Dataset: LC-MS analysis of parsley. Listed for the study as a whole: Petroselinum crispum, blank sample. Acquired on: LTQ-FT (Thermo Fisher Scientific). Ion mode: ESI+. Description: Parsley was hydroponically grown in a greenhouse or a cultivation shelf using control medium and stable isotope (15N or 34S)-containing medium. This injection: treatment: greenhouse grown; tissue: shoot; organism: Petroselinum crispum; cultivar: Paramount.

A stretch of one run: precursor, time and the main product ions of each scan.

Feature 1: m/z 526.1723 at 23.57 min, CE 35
{"ions": [[184.1003, 157], [232.1166, 88], [239.9968, 54], [288.8145, 271], [355.9991, 105], [364.1191, 999], [375.1035, 173], [405.8093, 172], [406.7354, 160], [472.7938, 122], [477.6590, 347], [481.7288, 391], [491.0664, 307], [494.2030, 311], [508.0850, 671]]}

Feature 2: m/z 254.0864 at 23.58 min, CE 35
{"ions": [[146.1107, 39], [151.0775, 32], [179.2013, 35], [194.0803, 79], [195.1514, 69], [197.0445, 38], [206.0571, 53], [208.0470, 182], [210.1689, 187], [218.2486, 51], [218.8761, 856], [226.0675, 43], [228.7835, 31], [236.0787, 531], [236.7640, 999]]}

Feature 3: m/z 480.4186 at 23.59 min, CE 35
{"ions": [[179.1927, 136], [192.8971, 32], [218.2539, 48], [246.1982, 98], [282.3058, 139], [300.1257, 999], [305.1415, 242], [318.0693, 874], [328.9374, 157], [331.0642, 101], [332.1897, 80], [332.9399, 120], [334.1035, 204], [346.0137, 61], [349.3435, 42], [355.1694, 144], [355.9427, 64], [359.0000, 113], [361.1248, 45], [364.8246, 57], [380.1064, 111], [402.1658, 60], [421.4844, 215], [434.3242, 60], [435.8969, 37], [443.7404, 52], [445.8567, 51], [462.1729, 607], [463.3495, 264], [471.5164, 98]]}

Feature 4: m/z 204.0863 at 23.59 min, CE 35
{"ions": [[59.9100, 710], [83.8703, 50], [84.9746, 230], [96.0319, 134], [96.8705, 46], [110.1016, 37], [114.0660, 386], [125.9930, 484], [127.0809, 51], [134.1144, 70], [138.0470, 168], [143.9820, 213], [145.0369, 616], [148.0711, 31], [150.1579, 45], [156.1087, 275], [158.0511, 145], [162.0626, 65], [163.0328, 920], [167.9978, 999], [176.0553, 79], [180.8692, 150], [186.0454, 735], [187.0518, 334], [195.1523, 48]]}

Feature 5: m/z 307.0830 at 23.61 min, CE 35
{"ions": [[129.9149, 999], [164.1325, 60], [176.0158, 174], [231.0529, 33], [243.1907, 79], [261.1615, 58], [289.1109, 134], [290.0897, 31], [299.2619, 83]]}

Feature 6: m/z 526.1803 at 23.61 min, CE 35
{"ions": [[180.8619, 102], [202.0265, 176], [273.2074, 123], [275.8449, 85], [292.0453, 103], [308.0118, 122], [322.0867, 196], [334.2646, 109], [350.1337, 229], [361.3726, 135], [364.1744, 205], [365.2874, 69], [394.3726, 109], [401.0901, 103], [407.9308, 496], [419.1760, 82], [480.1319, 313], [481.8424, 150], [490.0347, 183], [490.9402, 90], [508.0858, 999], [509.0897, 145]]}

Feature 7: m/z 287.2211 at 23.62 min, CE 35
{"ions": [[123.8850, 104], [124.9486, 95], [161.0582, 43], [174.9692, 386], [187.0830, 89], [189.1752, 100], [199.0599, 67], [205.2194, 32], [206.1315, 65], [207.1605, 42], [223.0859, 153], [224.9618, 380], [227.0130, 47], [228.1584, 36], [231.2450, 71], [241.0919, 85], [245.7775, 70], [251.0618, 31], [269.0773, 999], [270.0728, 90], [271.2610, 96]]}

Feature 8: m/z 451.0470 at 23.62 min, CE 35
{"ions": [[181.8654, 50], [245.0160, 64], [289.2662, 118], [301.0972, 93], [309.1346, 60], [312.1608, 95], [318.3048, 62], [320.8854, 51], [330.1215, 41], [333.0347, 314], [343.1142, 97], [351.1103, 107], [353.0793, 44], [390.7378, 35], [391.3496, 59], [404.9666, 145], [407.0399, 128], [420.1087, 65], [433.0994, 999], [435.2186, 52]]}

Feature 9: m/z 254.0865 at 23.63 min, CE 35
{"ions": [[194.0927, 72], [195.1241, 54], [208.0559, 119], [210.1209, 80], [218.2030, 61], [218.9053, 734], [235.9627, 373], [236.8224, 999]]}

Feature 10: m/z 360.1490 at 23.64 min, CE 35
{"ions": [[127.0082, 118], [148.0325, 51], [151.1694, 92], [152.1649, 85], [153.0580, 129], [180.1257, 57], [197.1375, 41], [198.1917, 134], [245.0841, 43], [270.0858, 34], [276.7659, 151], [278.9734, 32], [288.7283, 73], [297.7534, 56], [302.2049, 39], [306.9455, 89], [313.1328, 30], [313.9951, 95], [315.3072, 108], [316.1808, 101], [322.3698, 43], [324.2929, 519], [325.0923, 999], [328.0118, 50], [341.9499, 557], [342.9669, 940]]}

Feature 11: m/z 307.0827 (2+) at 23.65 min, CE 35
{"ions": [[130.0483, 878], [163.9934, 37], [176.0780, 107], [242.5258, 306], [243.2052, 56], [261.2017, 57], [269.6208, 386], [275.5383, 509], [289.0836, 96], [298.6063, 873], [355.0260, 999], [356.2333, 33], [381.0271, 78], [409.0802, 123], [466.1315, 31], [484.1859, 680], [485.2623, 37], [538.1873, 175]]}

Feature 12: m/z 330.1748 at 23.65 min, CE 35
{"ions": [[132.1047, 38], [149.9314, 61], [150.9558, 260], [167.9852, 126], [225.1760, 39], [253.8545, 45], [257.9693, 75], [285.0701, 41], [288.9688, 71], [303.0684, 44], [312.1946, 465], [312.8247, 999]]}

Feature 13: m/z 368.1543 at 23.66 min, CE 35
{"ions": [[132.1449, 999], [132.9407, 33], [157.9465, 77], [188.1541, 40], [206.1396, 412], [239.1181, 78], [240.7468, 54], [253.2074, 32], [279.6950, 110], [319.0889, 92], [322.2156, 90], [324.0646, 281], [327.1235, 36], [332.1176, 46], [332.8972, 37], [335.8384, 78], [350.2237, 530], [351.0033, 71]]}

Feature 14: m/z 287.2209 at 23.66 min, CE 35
{"ions": [[100.0050, 50], [110.8796, 86], [123.8622, 135], [125.1215, 132], [137.0983, 61], [139.0311, 42], [139.9338, 36], [143.1030, 113], [147.1129, 54], [161.2042, 44], [174.9373, 134], [178.8849, 39], [187.0651, 477], [188.9481, 69], [195.1136, 45], [197.8958, 105], [202.8756, 81], [210.9429, 31], [214.7470, 34], [219.0674, 107], [222.9465, 351], [225.0745, 734], [225.7499, 37], [229.1285, 56], [238.2228, 45], [243.0824, 177], [245.7827, 215], [257.1923, 54], [259.0227, 31], [263.8184, 92], [266.9791, 36], [269.1820, 999], [272.1583, 99], [275.2233, 110], [277.8769, 138], [278.7838, 55]]}

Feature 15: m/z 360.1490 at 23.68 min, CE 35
{"ions": [[127.0481, 82], [130.1358, 41], [132.0377, 33], [145.0020, 31], [151.0925, 261], [152.0357, 100], [153.0731, 445], [179.0573, 104], [180.0113, 80], [197.1543, 65], [201.8712, 30], [255.1732, 38], [259.0684, 38], [260.0962, 96], [266.9561, 87], [270.1364, 43], [271.8187, 113], [276.9806, 48], [278.8916, 38], [289.2422, 154], [294.2888, 68], [296.0134, 61], [298.1685, 38], [301.2521, 38], [307.1373, 36], [310.0184, 77], [314.1452, 114], [316.1600, 230], [325.0820, 484], [341.6854, 568], [342.7129, 999], [351.2579, 173]]}

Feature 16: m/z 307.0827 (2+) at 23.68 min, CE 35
{"ions": [[130.0109, 891], [164.1252, 46], [176.0286, 47], [242.5449, 280], [243.1798, 32], [260.8703, 83], [265.8196, 38], [269.6243, 298], [275.5695, 464], [289.0998, 63], [298.5367, 829], [299.1747, 56], [355.0952, 999], [356.2213, 32], [381.0710, 71], [409.1148, 149], [484.1445, 670], [538.1202, 135]]}

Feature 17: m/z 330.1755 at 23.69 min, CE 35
{"ions": [[149.8338, 44], [151.0349, 158], [168.0609, 56], [286.2108, 40], [289.0063, 80], [294.9763, 103], [311.9587, 210], [312.7916, 999]]}

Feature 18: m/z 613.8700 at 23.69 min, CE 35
{"ions": [[355.0527, 632], [356.1714, 110], [466.1881, 39], [484.1981, 999], [485.2529, 157], [595.2230, 223]]}

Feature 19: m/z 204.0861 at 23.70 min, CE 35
{"ions": [[83.9249, 42], [84.9767, 160], [95.9016, 155], [114.0114, 570], [116.0325, 46], [126.0463, 359], [126.9308, 32], [137.9400, 174], [144.0047, 206], [144.9344, 722], [150.0216, 111], [156.0265, 314], [158.0690, 175], [160.1496, 81], [162.0330, 225], [163.0076, 881], [168.0642, 999], [169.0407, 36], [175.9874, 41], [180.9268, 246], [182.8907, 36], [186.1147, 774], [187.0087, 460], [189.1863, 115]]}

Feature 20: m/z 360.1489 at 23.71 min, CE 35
{"ions": [[129.9193, 42], [150.9774, 245], [151.9701, 125], [153.1470, 253], [179.9111, 149], [198.0256, 125], [213.0528, 81], [219.1989, 35], [238.2078, 30], [253.9211, 47], [256.0687, 62], [270.0961, 78], [272.2742, 48], [288.9882, 87], [314.1511, 79], [315.0255, 112], [316.0584, 146], [323.8384, 42], [324.9132, 999], [330.0603, 31], [341.3907, 200], [342.2286, 348], [342.9651, 695]]}

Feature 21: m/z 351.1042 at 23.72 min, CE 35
{"ions": [[115.1512, 37], [166.0645, 40], [233.1488, 39], [251.1096, 76], [256.1849, 30], [263.2407, 47], [274.9639, 135], [278.9276, 53], [287.2741, 77], [289.0773, 67], [290.8257, 59], [292.1125, 168], [297.0757, 35], [304.1116, 48], [305.2516, 79], [306.7666, 43], [311.1044, 43], [319.0767, 36], [321.0407, 79], [333.1415, 999], [342.0052, 63]]}

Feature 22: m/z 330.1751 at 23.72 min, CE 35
{"ions": [[151.0186, 230], [168.0115, 138], [268.3196, 38], [271.2804, 46], [285.8778, 57], [288.9868, 145], [295.0893, 162], [299.2534, 46], [312.1736, 556], [313.0160, 999]]}

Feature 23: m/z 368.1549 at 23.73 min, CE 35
{"ions": [[132.0458, 999], [145.9359, 37], [148.9722, 38], [175.1998, 53], [206.0934, 418], [233.9014, 35], [234.9066, 36], [268.3261, 106], [272.3233, 132], [324.2169, 77], [325.3298, 41], [332.3897, 99], [333.1003, 127], [350.2501, 517], [350.9206, 186], [353.2264, 34]]}

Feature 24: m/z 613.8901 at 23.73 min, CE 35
{"ions": [[355.0629, 672], [356.1525, 74], [466.1441, 39], [484.1217, 999], [485.1840, 182], [538.3182, 45], [595.1663, 183], [596.1284, 71]]}

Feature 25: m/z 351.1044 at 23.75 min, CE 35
{"ions": [[110.0564, 36], [138.9650, 51], [154.0476, 57], [171.1425, 46], [188.1180, 36], [223.1948, 56], [225.1037, 33], [229.1200, 71], [232.9480, 64], [263.2137, 46], [275.0874, 64], [279.1237, 64], [287.1919, 35], [288.9984, 142], [292.1323, 58], [294.1071, 32], [305.0636, 217], [307.3518, 37], [315.1253, 31], [319.0314, 63], [321.1298, 35], [333.1882, 999]]}

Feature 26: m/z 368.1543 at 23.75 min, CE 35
{"ions": [[132.0408, 999], [206.0387, 205], [234.0053, 47], [236.9537, 74], [239.1441, 42], [268.0231, 68], [279.7881, 33], [309.0380, 42], [324.0992, 92], [325.2714, 33], [327.4038, 78], [332.0341, 48], [333.0332, 65], [350.0828, 143], [351.1000, 41]]}

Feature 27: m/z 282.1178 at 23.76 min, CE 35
{"ions": [[80.8901, 61], [99.1363, 49], [126.0652, 46], [129.9139, 113], [135.0652, 35], [136.1403, 182], [136.9405, 49], [138.8792, 81], [147.1302, 40], [149.9931, 211], [150.9032, 46], [154.0724, 44], [168.9324, 180], [173.9359, 356], [176.1548, 44], [187.0550, 46], [191.8473, 73], [193.0669, 80], [199.8879, 612], [201.1122, 156], [207.0660, 57], [208.0606, 69], [215.1027, 62], [236.0273, 560], [240.0941, 58], [245.1565, 148], [253.8798, 52], [258.0044, 58], [264.8587, 999], [266.1404, 558], [267.0121, 140], [274.0648, 89], [275.9380, 146]]}

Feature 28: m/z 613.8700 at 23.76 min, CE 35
{"ions": [[355.0679, 629], [356.2010, 71], [409.2753, 34], [466.1744, 36], [484.1290, 999], [485.2515, 192], [595.1966, 205], [596.3345, 56]]}

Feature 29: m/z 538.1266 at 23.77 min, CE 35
{"ions": [[231.0499, 49], [306.0000, 114], [317.1755, 47], [334.0364, 999], [409.1199, 822], [520.2520, 142], [521.0839, 52]]}

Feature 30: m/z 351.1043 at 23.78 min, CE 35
{"ions": [[129.1471, 47], [129.9370, 34], [138.9861, 139], [186.0287, 53], [188.0097, 55], [189.0808, 118], [191.1745, 46], [209.0259, 32], [219.1389, 34], [231.9189, 42], [233.2433, 34], [256.1074, 48], [264.2841, 42], [275.1313, 44], [280.1685, 30], [285.2071, 48], [287.2605, 36], [293.1693, 34], [302.0791, 47], [306.2514, 30], [314.1727, 74], [315.6758, 105], [319.3079, 33], [333.2011, 999], [334.2951, 104]]}

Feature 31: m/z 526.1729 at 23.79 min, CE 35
{"ions": [[181.9551, 942], [246.0788, 238], [282.1892, 108], [335.2480, 233], [339.1252, 106], [344.3715, 144], [346.0954, 999], [360.0563, 128], [364.0696, 97], [380.2811, 163], [390.3665, 145], [395.0891, 262], [397.2405, 158], [404.9819, 127], [407.9351, 577], [428.1535, 315], [434.1340, 144], [436.0319, 399]]}

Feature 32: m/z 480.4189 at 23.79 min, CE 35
{"ions": [[147.0365, 179], [181.8708, 170], [203.9625, 267], [225.0764, 80], [233.0201, 121], [282.2514, 509], [300.2855, 999], [300.9134, 106], [302.0960, 129], [303.3588, 157], [304.2129, 209], [305.1100, 552], [310.8567, 85], [314.9386, 95], [318.1393, 765], [319.0191, 85], [320.7619, 85], [332.3060, 116], [334.0995, 128], [346.7504, 195], [347.8508, 173], [348.8193, 253], [351.1959, 85], [358.9958, 90], [360.0249, 142], [362.3983, 144], [370.3021, 137], [375.0057, 91], [384.8742, 132], [385.8720, 95], [388.0173, 85], [421.3793, 194], [434.3753, 136], [435.9048, 103], [461.9848, 925], [463.1822, 264]]}

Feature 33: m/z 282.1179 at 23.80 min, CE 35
{"ions": [[94.9396, 86], [105.9679, 49], [131.8321, 57], [137.0694, 66], [147.0717, 125], [150.0458, 96], [166.1991, 48], [169.8126, 74], [173.9890, 188], [177.1056, 92], [178.0933, 93], [180.0312, 110], [186.0996, 56], [192.9503, 389], [200.1121, 999], [201.2517, 66], [203.0989, 84], [203.9816, 90], [208.1098, 80], [218.9055, 142], [221.1246, 57], [222.7659, 101], [227.2279, 113], [228.0497, 71], [235.9636, 679], [237.1384, 218], [239.2103, 92], [240.1460, 69], [241.1038, 78], [245.0542, 89], [248.1506, 88], [264.0729, 745], [264.9632, 584], [265.9766, 774], [267.0270, 172], [273.1838, 606]]}

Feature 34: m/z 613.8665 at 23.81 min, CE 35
{"ions": [[355.1500, 669], [356.1262, 160], [484.1631, 999], [485.2686, 147], [595.2380, 170]]}

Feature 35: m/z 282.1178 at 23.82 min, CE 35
{"ions": [[96.9825, 143], [107.0628, 167], [123.1035, 77], [125.9835, 122], [132.0156, 210], [137.0631, 103], [143.0435, 102], [149.8934, 361], [160.8099, 71], [162.0722, 188], [173.9736, 80], [175.9326, 103], [191.1173, 61], [191.8730, 234], [193.0393, 64], [194.0996, 108], [200.0055, 999], [207.2379, 87], [208.0832, 188], [211.1008, 80], [216.1271, 61], [218.0075, 99], [218.9711, 62], [223.0714, 70], [227.1824, 65], [235.9738, 410], [237.1775, 395], [246.1823, 152], [247.1729, 136], [253.1224, 65], [253.9043, 90], [264.2226, 629], [265.2336, 687], [266.2048, 434], [266.9541, 365], [272.2681, 95]]}

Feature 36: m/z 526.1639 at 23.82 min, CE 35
{"ions": [[244.1373, 137], [300.3676, 103], [305.0367, 229], [337.2823, 70], [338.9068, 254], [359.3035, 79], [362.1697, 87], [363.2033, 187], [380.1481, 208], [395.0095, 205], [416.9216, 79], [427.9866, 500], [448.1415, 163], [454.9367, 240], [466.0527, 115], [481.8062, 146], [490.0605, 104], [508.1983, 999], [509.2329, 97], [510.0998, 113]]}

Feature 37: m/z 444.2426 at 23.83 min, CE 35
{"ions": [[132.9758, 38], [151.1001, 999], [312.2989, 78], [312.9455, 453], [426.0272, 42]]}

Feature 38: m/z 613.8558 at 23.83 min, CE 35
{"ions": [[355.0525, 751], [356.1283, 107], [408.9778, 49], [466.3445, 75], [484.1553, 999], [485.1652, 173], [538.2203, 50], [595.2333, 132], [596.1193, 101]]}

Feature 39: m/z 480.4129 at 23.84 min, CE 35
{"ions": [[161.9976, 53], [178.8473, 36], [182.0120, 290], [208.9685, 61], [214.0964, 36], [214.9398, 38], [260.1367, 101], [282.2019, 411], [300.1156, 641], [301.0358, 35], [304.0359, 109], [305.1413, 999], [318.1866, 402], [332.8206, 51], [334.1340, 81], [337.0989, 50], [345.9802, 76], [348.2277, 76], [349.2045, 145], [351.1509, 45], [361.9988, 310], [365.0462, 52], [381.3835, 192], [392.2589, 61], [394.0693, 54], [397.8764, 38], [426.0398, 32], [435.9589, 143], [436.9285, 35], [462.1572, 450]]}

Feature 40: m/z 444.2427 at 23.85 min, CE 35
{"ions": [[132.0683, 35], [151.0402, 999], [312.3383, 152], [313.0058, 403], [400.2936, 60], [426.0609, 48]]}
